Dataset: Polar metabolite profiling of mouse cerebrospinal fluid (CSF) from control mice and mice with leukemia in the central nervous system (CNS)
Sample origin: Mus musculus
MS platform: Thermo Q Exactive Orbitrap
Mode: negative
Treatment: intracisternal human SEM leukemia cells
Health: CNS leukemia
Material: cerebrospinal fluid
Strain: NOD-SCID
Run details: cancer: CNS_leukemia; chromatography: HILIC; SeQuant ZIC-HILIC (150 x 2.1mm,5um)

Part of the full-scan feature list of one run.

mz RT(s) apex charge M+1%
123.056 6 8.9e5 - -
88.004 20 9.0e5 - -
129.019 24 2.0e6 - -
75.009 24 1.4e6 - -
123.902 24 9.1e5 - -
123.902 32 8.5e5 - -
75.009 41 1.3e6 - -
147.030 44 2.6e6 - -
128.035 45 3.1e6 - -
117.019 45 1.9e6 - -
138.020 45 9.2e5 - -
109.041 47 7.8e5 - -
123.056 60 7.8e5 - -
128.035 65 3.0e6 - -
75.009 65 1.1e6 - -
88.004 67 8.4e5 - -
100.986 68 5.5e5 - -
109.041 94 6.7e5 - -
96.970 99 1.1e6 - -
362.971 103 7.2e5 - -
412.967 103 6.3e5 - -
325.185 104 3.6e6 1 19
165.041 104 1.2e6 - -
318.980 104 1.1e6 - -
154.996 104 8.1e5 - -
268.983 104 7.8e5 - -
516.030 104 7.6e5 - -
583.362 105 4.7e5 1 57
671.985 105 4.7e5 - -
298.926 106 9.6e5 - -
615.923 106 8.3e5 - -
298.961 106 8.0e5 - -
151.981 106 7.5e5 - -
265.148 107 4.7e6 1 17
280.952 107 3.6e6 - -
689.156 107 3.1e6 1 36
224.002 107 2.0e6 - -
365.988 107 1.7e6 - -
422.950 107 1.5e6 - -
218.986 107 1.4e6 - -
266.032 107 1.3e6 - -
309.153 107 1.2e6 - -
378.968 107 1.1e6 - -
269.131 107 1.0e6 - -
290.990 107 9.6e5 - -
373.992 107 8.9e5 - -
661.122 107 7.7e5 - -
313.079 107 7.5e5 - -
816.035 107 7.3e5 - -
437.953 107 7.2e5 - -
312.973 107 7.0e5 - -
262.976 107 6.3e5 - -
283.265 107 5.6e5 - -
413.197 107 5.4e5 - -
379.201 107 5.3e5 - -
277.975 107 4.5e5 - -
420.034 108 5.3e6 1 16
456.964 108 1.9e6 - -
276.988 109 4.9e6 1 13
153.999 109 2.4e6 - -
423.035 109 2.4e6 - -
410.979 109 1.7e6 - -
798.252 109 1.6e6 - -
388.061 109 1.5e6 - -
749.193 109 1.4e6 - -
295.138 109 1.3e6 - -
94.224 109 1.2e6 - -
341.061 109 1.2e6 - -
363.978 109 1.0e6 - -
135.986 109 1.0e6 - -
485.992 109 9.5e5 - -
223.101 109 9.4e5 - -
179.017 109 8.8e5 - -
283.138 109 8.8e5 - -
230.994 109 8.1e5 - -
94.335 109 7.4e5 - -
306.027 109 6.9e5 - -
94.337 109 6.7e5 - -
511.050 109 5.5e5 - -
267.025 109 5.0e5 - -
334.001 110 1.2e6 - -
316.011 110 7.7e5 - -
693.139 110 4.7e5 - -
408.981 110 5.5e6 - -
391.025 110 3.6e6 1 17
180.012 110 3.6e6 - -
878.977 110 3.0e6 - -
350.017 110 2.7e6 1 19
94.226 110 2.5e6 - -
123.999 110 2.4e6 - -
260.993 110 2.4e6 - -
105.751 110 2.1e6 - -
868.987 110 2.1e6 - -
305.019 110 2.0e6 - -
815.032 110 2.0e6 - -
426.988 110 2.0e6 - -
423.229 110 2.0e6 - -
506.979 110 1.9e6 - -
382.998 110 1.8e6 - -
337.013 110 1.7e6 - -
259.985 110 1.6e6 - -
366.982 110 1.6e6 - -
257.990 110 1.5e6 - -
94.753 110 1.5e6 - -
305.975 110 1.4e6 - -
847.088 110 1.3e6 - -
832.987 110 1.3e6 - -
633.091 110 1.2e6 - -
422.759 110 9.7e5 - -
880.974 110 8.2e5 - -
346.033 110 7.8e5 - -
289.980 110 7.7e5 - -
108.004 110 6.6e5 - -
229.987 110 5.8e5 - -
318.998 110 5.5e5 - -
223.028 110 4.6e5 - -
486.940 112 8.5e5 - -
346.043 112 5.1e5 - -
94.113 112 3.6e6 - -
226.006 112 2.2e6 - -
209.085 112 1.5e6 - -
168.966 112 1.4e6 - -
122.991 112 1.1e6 - -
88.988 112 8.3e5 - -
416.948 112 8.1e5 - -
107.991 112 6.8e5 - -
225.010 112 6.4e5 - -
243.011 112 5.8e5 - -
225.929 112 5.2e5 - -
309.171 113 3.1e6 1 16
426.999 113 2.2e6 - -
185.969 114 1.9e6 - -
226.009 114 1.4e6 - -
239.060 114 1.3e6 - -
422.772 114 1.2e6 - -
619.076 114 1.1e6 1 44
269.139 114 1.0e6 - -
195.070 114 8.3e5 - -
168.989 114 8.2e5 - -
156.001 114 7.5e5 - -
438.991 114 5.4e5 - -
334.972 114 4.9e5 - -
303.016 114 4.7e5 - -
698.010 115 8.8e5 - -
279.124 115 4.7e5 - -
393.023 115 5.0e6 1 17
350.985 115 3.1e6 1 19
456.974 115 2.6e6 1 34
349.978 115 2.5e6 - -
551.955 115 2.2e6 - -
212.002 115 1.9e6 - -
226.029 115 1.3e6 - -
583.931 115 1.3e6 1 28
185.155 115 1.2e6 - -
251.483 115 1.1e6 - -
210.041 115 1.0e6 - -
332.975 115 8.4e5 - -
199.170 115 7.8e5 - -
244.017 115 6.7e5 - -
409.985 115 6.3e5 - -
619.977 115 6.3e5 - -
199.983 115 6.0e5 - -
309.985 115 5.5e5 - -
249.150 115 5.3e5 - -
98.967 115 4.7e5 - -
171.139 117 5.3e6 - -
503.973 117 2.4e6 1 25
273.478 117 1.1e6 - -
239.096 117 1.0e6 - -
375.997 117 7.9e5 - -
422.767 117 7.0e5 - -
253.145 118 7.9e5 - -
639.901 118 1.8e6 1 24
272.096 118 1.4e6 1 19
296.036 118 1.3e6 - -
605.059 118 1.0e6 - -
236.484 118 5.0e5 - -
376.974 119 1.7e6 1 16
515.991 119 5.7e5 - -
230.997 120 5.2e6 1 10
165.041 120 3.2e6 - -
181.054 120 1.2e6 - -
770.060 120 1.1e6 1 50
175.088 120 1.0e6 - -
138.002 120 9.0e5 - -
323.000 120 5.4e5 - -
211.134 120 5.3e5 - -
257.982 120 5.1e5 - -
209.095 120 5.1e5 - -
252.061 120 4.7e5 - -
354.963 122 3.9e6 1 15
302.061 122 3.6e6 1 20
454.986 122 1.6e6 - -
212.012 122 1.4e6 - -
332.984 122 1.0e6 1 22
244.029 122 8.1e5 - -
778.971 122 6.0e5 - -
591.945 123 1.6e6 1 25
591.043 123 6.9e5 - -
443.172 123 4.8e5 - -
